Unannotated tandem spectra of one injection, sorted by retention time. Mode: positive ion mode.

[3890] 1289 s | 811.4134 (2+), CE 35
736.6507 100
680.1142 58
737.4464 22
788.2053 21
1164.5247 18
722.7335 16
680.9753 14
1165.5625 13
666.1062 12
793.1972 9
1221.5664 8
788.9448 7
1065.4539 7
1166.6831 6
1222.5885 6
801.7567 6
794.0637 6
1066.4996 5
727.7691 5
995.4681 4
994.4304 4
666.9352 3

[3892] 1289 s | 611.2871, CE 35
449.2982 100
398.2668 91
448.3502 46
397.2634 45
578.3146 28
450.2264 24
399.2631 23
195.0867 13
437.2140 12
579.3204 12
366.2591 11
369.1984 10
436.2510 8
368.2429 8
196.1049 7
365.2514 6
593.2853 6
236.2100 5
237.2379 4
367.2552 4
438.2064 3
435.2267 3

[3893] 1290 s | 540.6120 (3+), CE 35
219.0928 100
736.4375 72
522.2161 40
509.6481 37
236.9194 34
898.1866 26
496.4470 21
524.3854 19
201.1589 17
227.3640 15
357.7825 13
517.0789 13
502.3771 12
525.1280 12
477.1784 11
327.3152 11
271.1616 11
378.3181 10
523.2831 9
407.1317 8
373.9636 6
854.2130 6

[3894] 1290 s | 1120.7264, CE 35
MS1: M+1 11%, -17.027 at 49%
1093.3027 100
1007.6946 57
878.0238 44
738.5217 39
664.4892 33
863.1498 29
1006.3979 27
889.7816 24
795.2692 24
948.7360 23
385.8921 22
393.1848 22
879.3599 22
940.7340 21
989.7638 18
1010.3628 17
987.7002 13
946.8151 11
835.5459 11
747.7031 11
940.0262 10
1103.2704 9

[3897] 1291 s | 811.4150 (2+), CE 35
736.5861 100
680.0827 45
788.1047 17
737.4241 16
1164.6021 15
722.6239 13
1165.5557 11
793.3912 10
666.5464 9
1065.5023 9
680.9984 8
665.7871 6
1221.5398 6
801.7432 6
1222.5718 4
1066.5134 4
727.6965 3
1166.6527 3
994.4470 3

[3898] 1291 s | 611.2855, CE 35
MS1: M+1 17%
449.2501 100
398.2443 97
397.2377 47
448.2493 38
450.2511 28
399.2406 26
578.3052 26
366.2349 13
195.0841 13
437.2404 12
579.3007 12
369.2416 10
436.2866 8
196.1308 7
368.2374 6
236.2246 6
593.3378 5
365.2604 4
367.2593 4
237.1718 4
438.1464 4
435.3007 3

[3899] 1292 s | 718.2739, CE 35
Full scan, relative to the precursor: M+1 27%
700.0878 100
452.2070 98
434.1520 92
470.1756 47
682.2551 28
664.1419 17
416.2314 11
646.2413 10
345.2440 9
628.0535 5
313.2965 5

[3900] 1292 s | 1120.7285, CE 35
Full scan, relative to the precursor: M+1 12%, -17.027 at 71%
989.9971 100
1077.6222 90
1093.6082 56
1010.8230 53
651.2390 38
344.9152 33
879.4535 31
913.0732 29
738.5169 27
752.1403 25
877.5394 23
1008.0002 23
722.3735 19
747.7653 16
850.0358 16
912.4110 13
777.4390 11
889.6266 10
1023.7885 9
976.4323 8
592.3937 7
784.7529 6

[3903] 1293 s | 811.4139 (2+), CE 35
736.6292 100
680.1227 48
788.0978 21
737.5029 15
1164.5477 15
722.6174 13
666.1126 11
681.0088 11
1165.5599 9
1065.4802 7
793.1940 7
1066.5516 6
1221.5583 6
728.0767 5
1166.5328 5
1222.5967 4
801.7857 4
793.8006 3
994.4332 3

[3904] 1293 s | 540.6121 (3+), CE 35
736.6100 100
703.2910 83
349.3925 73
506.1800 72
437.3023 65
447.0477 62
494.9251 61
279.2782 60
392.1693 53
518.8358 48
523.1734 47
495.5895 41
512.7824 38
450.8091 37
177.2915 35
766.7197 35
492.0685 35
465.2062 30
1165.0961 29
440.2332 27
456.2273 27
462.4326 25

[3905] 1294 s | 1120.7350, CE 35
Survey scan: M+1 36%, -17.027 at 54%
989.9498 100
1093.8635 84
878.1991 40
964.7131 33
1023.6608 31
1007.6348 23
994.3835 21
959.4390 21
766.2285 19
1102.4027 17
1092.5549 15
973.6147 14
1034.0073 14
991.3312 12
666.0660 12
958.7733 12
948.6538 12
879.7073 11
992.5350 9
1025.1968 8
503.1719 7
798.4115 6

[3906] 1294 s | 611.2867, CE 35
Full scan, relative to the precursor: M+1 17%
398.2704 100
449.2523 99
397.2250 46
448.2589 44
578.3095 29
450.3243 19
399.3569 18
195.0469 15
437.2107 12
366.2504 12
369.2408 10
579.2681 10
436.2131 8
236.1538 7
368.2329 7
365.2723 7
196.1730 6
237.2098 5
592.3047 5
593.2287 4
367.2385 3

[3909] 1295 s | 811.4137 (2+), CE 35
736.6404 100
680.1254 45
737.4728 21
788.1528 17
1164.5432 16
723.0698 10
1165.6359 9
681.0486 7
666.4673 7
1066.5388 6
665.8167 6
793.1682 5
1065.4702 5
1221.5891 5
801.7540 5
1222.6294 5
1166.6337 4
793.8989 4
722.3804 4

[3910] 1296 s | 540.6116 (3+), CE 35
736.3679 100
404.9566 23
503.8913 22
491.4043 21
737.0139 19
523.4492 14
459.8217 11
808.1362 8
248.9718 7
556.6105 7
285.2311 7
569.3318 6
522.7169 6
522.0562 5
461.3420 5
244.3491 4
310.2825 4
1331.4084 4
323.1580 3

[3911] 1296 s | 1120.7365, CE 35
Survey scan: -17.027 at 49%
990.1294 100
879.4423 97
1007.8333 68
796.1064 52
836.6190 46
895.3193 45
903.5414 42
1084.3909 37
973.4016 34
765.5386 28
1000.9751 26
911.7626 24
877.7976 24
777.6151 22
464.8371 22
558.5602 22
654.5530 18
912.5970 18
1094.1897 12
890.1278 12
651.2980 11
1102.1224 10

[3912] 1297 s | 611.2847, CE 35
449.2733 100
398.2394 100
397.2268 46
448.2462 43
578.2221 35
450.2432 22
399.3104 18
366.2598 13
195.0970 13
437.1943 13
579.3266 10
369.2402 9
196.1077 8
436.2106 6
365.3018 6
236.2358 6
368.2510 6
593.3306 4
237.1744 4
367.2234 4
592.3118 4
435.1931 3

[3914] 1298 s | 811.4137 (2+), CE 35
736.6500 100
680.0883 42
737.5246 15
1164.5126 13
680.9969 11
788.5222 11
793.7359 11
722.6089 11
1165.5862 10
666.0457 9
787.8704 8
1065.5750 6
1066.4614 6
727.8752 5
1222.5239 5
1221.4746 4
801.7572 4
723.3441 3

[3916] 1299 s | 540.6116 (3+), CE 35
522.1302 100
378.0757 71
528.6725 40
482.9357 36
736.4699 33
442.3541 31
511.8991 30
840.7358 29
458.1912 27
392.2283 24
438.2442 24
523.4329 23
310.0903 22
896.6254 20
220.9811 20
301.6525 18
360.1465 17
476.9809 16
390.0904 15
425.7748 15
466.1162 15
336.3098 14

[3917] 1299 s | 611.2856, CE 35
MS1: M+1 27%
449.1980 100
398.2501 94
397.2512 40
448.1841 39
578.2474 31
399.2084 21
450.2041 21
437.1881 15
195.1503 14
366.2394 12
579.3088 11
369.1823 9
436.1833 9
368.2186 8
196.1559 7
236.1171 6
593.2705 6
237.2334 4
592.2945 4
367.2388 4

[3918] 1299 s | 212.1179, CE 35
119.0865 100
195.1586 87
94.1107 84

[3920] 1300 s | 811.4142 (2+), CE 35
736.6003 100
679.7831 29
680.4965 28
788.0834 17
737.4484 17
1164.5275 15
666.0685 13
1165.5519 12
722.6810 11
793.1441 6
1065.4851 6
1222.5778 6
1221.5496 5
802.0127 4
1066.4832 4
788.9559 4
793.9267 4
728.4523 4
727.6937 4
994.4932 4

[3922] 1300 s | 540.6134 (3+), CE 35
603.2186 100
736.4662 79
377.9640 68
324.3236 51
334.7402 50
494.9962 44
379.4055 41
775.0506 38
340.0538 37
523.2548 37
519.2057 35
694.7094 31
387.1064 30
522.0212 30
336.0495 27
661.7653 27
434.2480 26
365.2002 26
578.2274 25
404.7057 24
226.2443 22
463.8771 22

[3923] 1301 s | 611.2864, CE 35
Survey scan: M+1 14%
398.2799 100
449.2535 95
397.2482 42
448.2543 39
578.3405 33
450.2706 21
399.2795 17
195.1158 13
366.2296 11
437.2173 11
369.2232 8
579.2975 7
196.1479 6
236.2139 6
436.3420 5
365.2373 5
368.2823 5
592.3751 4
435.3763 4
367.2264 3
593.2849 3
237.2172 3

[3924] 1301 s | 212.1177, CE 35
119.0633 100
195.1544 85
94.1173 80

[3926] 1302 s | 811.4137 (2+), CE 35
736.6417 100
680.1043 47
737.4970 23
788.5197 18
1165.6259 14
722.5542 13
681.0898 13
1164.5671 12
666.6053 9
793.1893 8
787.7790 8
1066.5308 7
665.8046 6
1221.5901 6
1065.5547 6
1166.6506 5
1222.6582 5
727.9047 5
801.7984 4
308.1967 3
793.8962 3

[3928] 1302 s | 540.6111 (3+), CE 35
522.3159 100
476.8633 69
691.3962 59
498.7762 56
637.9113 55
320.2664 40
435.8186 33
736.3630 29
390.2918 28
339.3268 26
416.8395 23
302.0420 23
179.1754 18
404.2341 18
345.5582 18
280.0034 17
513.1752 16
807.2278 16
398.2980 15
470.2267 12
512.2811 12
385.3360 9

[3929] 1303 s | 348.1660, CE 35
317.1459 100
330.1336 73
273.1655 46
331.2048 43
201.1655 33
174.0813 15
175.0920 6
288.1855 6
157.1619 3
299.1591 3

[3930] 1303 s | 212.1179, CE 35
119.0968 100
94.1241 83
195.1029 78

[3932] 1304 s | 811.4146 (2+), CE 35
736.6091 100
680.0807 47
1164.5520 18
737.4418 18
722.6973 15
666.1287 14
788.6171 11
787.8292 10
793.5385 10
1165.5865 9
1065.4974 9
680.9891 8
1221.6318 7
1222.5992 5
727.7983 4
801.7438 4
1166.6031 4
994.4143 4

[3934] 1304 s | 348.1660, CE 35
317.1237 100
330.1613 81
273.1335 47
331.2416 43
201.2042 38
174.1684 18
288.1796 7
175.1380 5
299.2387 5
300.1455 4

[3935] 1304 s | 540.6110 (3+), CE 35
736.3456 100
737.0140 82
334.9523 36
522.8426 31
491.3762 30
510.0571 26
459.8162 23
510.7319 22
327.0159 22
728.5187 17
497.5303 13
479.3730 13
920.4763 10
338.8077 9
495.1827 7
379.1445 5
375.2010 5
566.5768 5
868.6196 5
309.2940 5
248.1046 4
309.9982 4

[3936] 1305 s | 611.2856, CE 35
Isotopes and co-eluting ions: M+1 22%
398.2496 100
449.2081 100
397.2212 46
448.1951 39
578.2883 30
450.2621 26
399.2590 23
195.1359 15
437.1641 13
579.2979 12
366.2147 12
369.2015 10
236.1197 9
196.1801 8
436.2112 7
368.2653 7
365.2584 7
435.2372 6
367.3530 5
438.1967 5
237.2127 5
592.2983 4

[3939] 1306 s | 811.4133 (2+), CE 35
736.6235 100
680.1041 54
788.1785 20
737.4507 16
1164.5581 15
722.6821 14
1165.6179 13
666.5071 8
681.0601 7
1221.6005 6
1065.5284 6
801.6843 6
665.8338 6
793.0258 6
1066.5422 5
793.6772 4
1222.6754 4
995.5008 4
789.0410 4
994.4105 4
727.9067 4

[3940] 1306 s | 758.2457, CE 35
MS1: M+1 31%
516.8997 100
596.3211 81
733.6091 62
708.6497 50
740.2672 49
677.2350 40
641.9656 36
281.2728 36
299.2632 33
577.3474 33
605.9388 31
591.8204 29
429.2095 26
694.8033 26
659.3857 26
269.0378 25
721.9639 20
483.2325 17
326.9836 16
653.5120 15
341.2394 15
714.4412 15

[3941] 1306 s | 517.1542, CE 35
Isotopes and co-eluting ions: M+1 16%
193.1720 100
355.0125 96
337.0848 23
161.1041 8

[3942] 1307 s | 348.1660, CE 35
317.1289 100
330.1949 81
273.2209 54
331.2929 47
201.1909 42
174.0964 16
288.0934 9
175.0899 5
159.1996 3

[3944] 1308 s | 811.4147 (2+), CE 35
736.9970 100
736.3644 78
680.0973 77
788.1017 27
1164.5507 20
666.1036 19
722.6756 17
1165.6027 16
681.0132 11
793.1817 11
1221.6399 10
1065.5247 10
801.7646 7
794.0704 7
1066.5227 6
789.0280 6
727.5975 6
1222.6646 6
994.4356 6
1166.6492 5
995.4547 4
308.1892 3

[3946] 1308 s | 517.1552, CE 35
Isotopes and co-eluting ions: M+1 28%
354.9798 100
193.0659 87
337.0417 22
161.0746 7

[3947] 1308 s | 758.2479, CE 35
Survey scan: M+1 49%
736.0323 100
596.2724 97
280.9983 95
700.6428 79
487.3907 79
667.7962 66
740.4252 47
275.2975 45
653.2984 44
443.0999 44
683.2947 40
337.0920 34
503.2080 28
516.9640 27
327.1359 27
466.4547 23
726.0362 22
725.3757 19
713.5029 18
678.2970 16
682.1998 13
436.0085 12

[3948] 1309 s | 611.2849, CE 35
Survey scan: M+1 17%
449.2082 100
398.2714 87
397.2855 42
448.2488 39
450.1920 36
399.2690 29
578.2438 24
579.2842 15
437.2178 15
195.0630 13
366.2154 11
369.1956 9
196.1815 7
236.1752 7
436.1282 6
368.2589 6
367.2546 5
593.3143 5
365.2701 5
237.2437 5
438.2904 4

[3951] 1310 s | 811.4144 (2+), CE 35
736.5842 100
680.0994 50
788.1338 20
737.4421 20
1164.5292 15
722.6700 13
680.9673 11
1165.5498 11
1065.4800 8
665.8100 8
666.5602 7
801.7817 7
1222.5735 6
727.7639 6
1221.5468 6
794.0603 5
793.2078 5
789.0349 4
994.4765 4
1066.5344 3

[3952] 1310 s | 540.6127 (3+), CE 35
736.5298 100
330.2827 66
522.3380 53
296.3082 42
523.3521 38
406.6920 35
309.3459 34
474.3611 26
504.5997 26
679.5663 23
808.3027 21
424.3079 20
378.0898 19
471.7019 19
413.5108 18
336.4458 15
495.0455 14
378.9534 14
440.9561 13
512.2308 10
494.1553 10
1574.1410 9

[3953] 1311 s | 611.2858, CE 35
449.2193 100
398.2867 98
397.2774 47
448.2343 46
578.3748 34
450.2399 20
399.3828 19
437.1944 13
195.0961 12
366.2507 11
369.2210 10
579.3757 8
196.1498 7
236.2682 6
368.2637 6
365.2466 6
436.2307 6
593.2451 5
435.4088 5
367.2548 4
174.2226 3
592.3597 3

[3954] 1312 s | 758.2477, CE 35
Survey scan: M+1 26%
281.1266 100
724.5140 72
526.4689 61
560.2567 50
732.3917 47
624.3399 47
692.2293 43
573.5910 42
677.3803 42
676.2482 35
455.3607 34
740.1750 30
503.5359 27
596.9377 26
413.1656 25
710.9313 24
528.1941 23
415.1501 21
249.2293 19
389.7556 19
609.9452 19
722.3351 18

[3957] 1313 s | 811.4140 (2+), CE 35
736.6100 100
679.8757 26
680.6352 24
737.4162 22
788.1648 18
1164.5557 15
1165.5864 12
722.6276 12
666.4741 10
793.1058 8
665.8508 7
801.7610 7
1221.6198 6
794.1025 5
727.9166 5
1222.6206 5
1065.5022 5
995.4212 4
994.4653 4
788.9341 4
723.5602 4
1166.5979 3

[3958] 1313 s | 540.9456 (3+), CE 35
736.3620 100
491.5169 46
456.3055 43
737.0871 34
639.4311 27
498.2806 24
699.2170 21
522.3977 15
654.0071 14
203.1067 14
496.1910 14
513.4831 14
442.1106 12
481.2967 12
495.1104 11
472.0106 11
277.0801 10
512.0672 10
936.9257 9
396.9285 8
523.0539 7
994.2410 6

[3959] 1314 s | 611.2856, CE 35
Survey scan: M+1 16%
449.2066 100
398.2293 94
397.1856 45
448.1968 45
450.3129 34
399.3406 31
578.3029 28
195.1086 17
437.1677 13
579.2537 12
366.2673 11
369.2090 10
436.1490 8
196.1429 7
368.2373 6
367.3173 6
365.2360 6
237.2304 6
236.1559 5
435.1416 4
438.2173 4
577.6165 4

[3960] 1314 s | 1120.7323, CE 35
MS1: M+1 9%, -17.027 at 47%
990.1389 100
1007.4579 51
878.2357 41
461.4261 32
1028.9493 30
764.1280 20
842.3832 18
958.4692 16
666.3918 16
890.0074 15
1077.7084 13
750.6533 11
1010.5400 10
989.4617 8
987.2098 7
1062.4502 7
913.2848 7
879.8456 6
592.1582 5

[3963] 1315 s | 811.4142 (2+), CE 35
736.9962 100
680.5076 39
736.2875 24
788.4125 20
722.7115 17
666.1378 16
1165.5535 15
679.7908 13
1164.5464 10
1066.5029 7
1222.5598 7
794.0959 6
666.9195 6
801.7011 5
737.9633 5
1166.6597 5
723.4056 5
1221.6194 4
793.1389 4
995.5266 4
1065.6187 4
727.7540 3

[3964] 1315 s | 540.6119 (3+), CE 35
736.3422 100
522.7952 95
531.6003 60
717.0261 39
497.0863 37
525.0688 30
455.1320 29
491.6650 28
406.3886 25
419.7840 22
332.5619 21
809.3929 20
386.0446 15
389.5247 15
464.4530 14
306.2436 14
728.4142 13
195.0725 11
302.3674 11
738.0015 11
669.5224 10
524.1977 10

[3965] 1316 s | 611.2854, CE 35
449.2504 100
398.2402 99
448.2402 44
397.2426 43
578.3093 29
450.2148 20
399.3157 17
195.0706 16
366.2209 12
437.2350 12
369.2332 11
579.3099 9
436.2595 8
196.2006 7
236.2042 6
368.2769 6
365.2472 6
593.2490 5
367.3121 4

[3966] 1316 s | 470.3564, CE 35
323.1956 100
370.6711 94
340.7981 84
451.9807 77
460.5472 52
410.9684 40
453.4178 33
389.7021 31
414.1856 31
433.7348 25
408.0698 25
424.0403 25
379.3242 23
371.9613 23
212.1553 22
377.3028 21
395.4007 20
257.1465 18
429.4797 17
315.2554 17
145.1314 15
361.8443 15

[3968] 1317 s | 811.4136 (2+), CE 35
736.6061 100
680.0677 52
1164.5144 15
788.5620 14
1165.5881 12
737.5357 12
722.5903 11
787.8127 10
666.5352 10
680.9478 8
793.4772 7
665.8031 7
1065.4867 6
1221.5449 6
801.7272 6
727.7986 5
1222.6079 5
1066.3875 4
723.5726 4
994.4747 3

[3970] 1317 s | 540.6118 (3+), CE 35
736.3412 100
523.3586 47
509.7527 46
491.2182 32
459.6302 29
506.4515 25
484.2965 19
503.0814 18
482.3965 18
522.2249 17
461.4240 17
180.3015 15
249.4889 15
251.1959 14
1358.6083 12
445.7878 12
310.1260 12
444.6439 12
699.7650 11
319.1595 11
487.5217 10
1048.7734 10

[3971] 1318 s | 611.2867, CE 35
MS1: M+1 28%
449.2452 100
398.2597 93
397.2814 46
448.2752 46
578.3782 29
450.1741 22
399.3035 18
195.1490 14
437.1630 14
366.2178 13
369.1961 12
579.4157 9
436.1868 7
368.1815 7
196.1548 6
593.2507 6
236.1358 6
365.2405 5
237.1501 4
367.1835 4
435.2161 3
592.2310 3

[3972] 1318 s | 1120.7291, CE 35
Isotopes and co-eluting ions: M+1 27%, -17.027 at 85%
990.1158 100
964.3297 75
994.7827 71
1101.9167 66
488.4066 59
810.7258 52
940.4829 52
1062.9768 48
973.4344 46
957.9763 40
746.8571 39
890.2020 38
897.1357 38
690.7546 37
1077.6917 37
625.8367 37
863.5820 37
1103.7644 35
522.5842 33
1093.8037 30
1074.3666 27
891.7533 24

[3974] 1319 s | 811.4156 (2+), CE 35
736.6337 100
680.1436 52
737.4796 22
788.2341 17
1164.5464 14
722.6355 12
1165.5038 12
666.2134 11
681.0779 9
793.5257 7
728.0931 6
1221.5970 6
723.4103 5
1065.5629 5
1222.7363 5
1066.5537 4
667.0994 4
801.6923 4
788.9286 4
994.3631 3
1166.6431 3
995.6464 3

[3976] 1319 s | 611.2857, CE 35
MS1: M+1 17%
398.2381 100
449.2267 94
448.2255 43
397.2515 42
578.2537 32
450.2291 18
399.2676 13
195.1026 12
366.2092 12
437.1432 12
369.2493 10
579.3166 9
436.1401 7
196.1092 5
368.2556 5
365.1943 5
236.1601 5
593.3414 5
367.3293 3
237.2859 3
592.3175 3

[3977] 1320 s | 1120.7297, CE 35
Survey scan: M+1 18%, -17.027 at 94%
990.1045 100
1088.9365 56
1002.6449 56
767.1141 54
1093.7010 41
778.2900 40
765.4755 40
890.0868 36
666.1529 32
955.2966 27
607.9520 24
672.4088 23
877.9225 23
995.0408 20
922.1067 17
878.5444 17
434.9992 13
996.4966 12
1010.6417 12
796.1799 12
638.6499 12
781.5616 11

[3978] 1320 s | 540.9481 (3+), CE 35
736.5038 100
509.8468 13
525.7944 11
491.4417 8
737.1885 7
582.9973 7
481.4479 5
524.6350 4
503.6904 4
994.4557 4
679.8900 4

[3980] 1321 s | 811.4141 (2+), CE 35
737.0395 100
736.3331 71
680.1021 65
1164.5251 21
788.5479 20
666.1242 19
1165.5306 15
722.6165 15
787.8934 14
793.2187 13
680.8845 12
1065.5471 10
1222.5808 7
793.9850 6
1221.5906 6
801.6938 6
727.6649 6
1066.5229 6
994.4565 6
1166.5355 5
728.4850 4
667.0101 4

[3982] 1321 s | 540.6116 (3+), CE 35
507.0439 100
784.1981 100
522.3105 66
523.0789 49
498.1769 46
462.0751 46
377.8925 38
886.5724 37
736.4910 35
158.2005 29
496.6319 28
317.2783 27
276.1441 25
513.3763 23
330.6146 21
443.3958 18
420.0938 18
335.3890 16
479.5565 14
379.1858 13
509.4758 13
626.4267 9

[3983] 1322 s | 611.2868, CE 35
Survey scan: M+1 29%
449.2388 100
398.2700 96
397.2435 40
448.2585 37
578.2980 24
450.2250 24
399.2773 22
437.2230 15
195.0825 13
366.2903 12
579.2630 11
369.2743 10
196.0660 7
236.2307 6
436.1694 5
593.2848 5
368.2435 5
365.2601 4
367.2784 4
237.1715 3
438.3195 3

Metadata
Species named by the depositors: Brassica oleracea var. capitata
Acquired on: LTQ-FT (Thermo Fisher Scientific)
This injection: organism: Brassica oleracea var. capitata; tissue: leaf; cultivar: Satsukiou
Study: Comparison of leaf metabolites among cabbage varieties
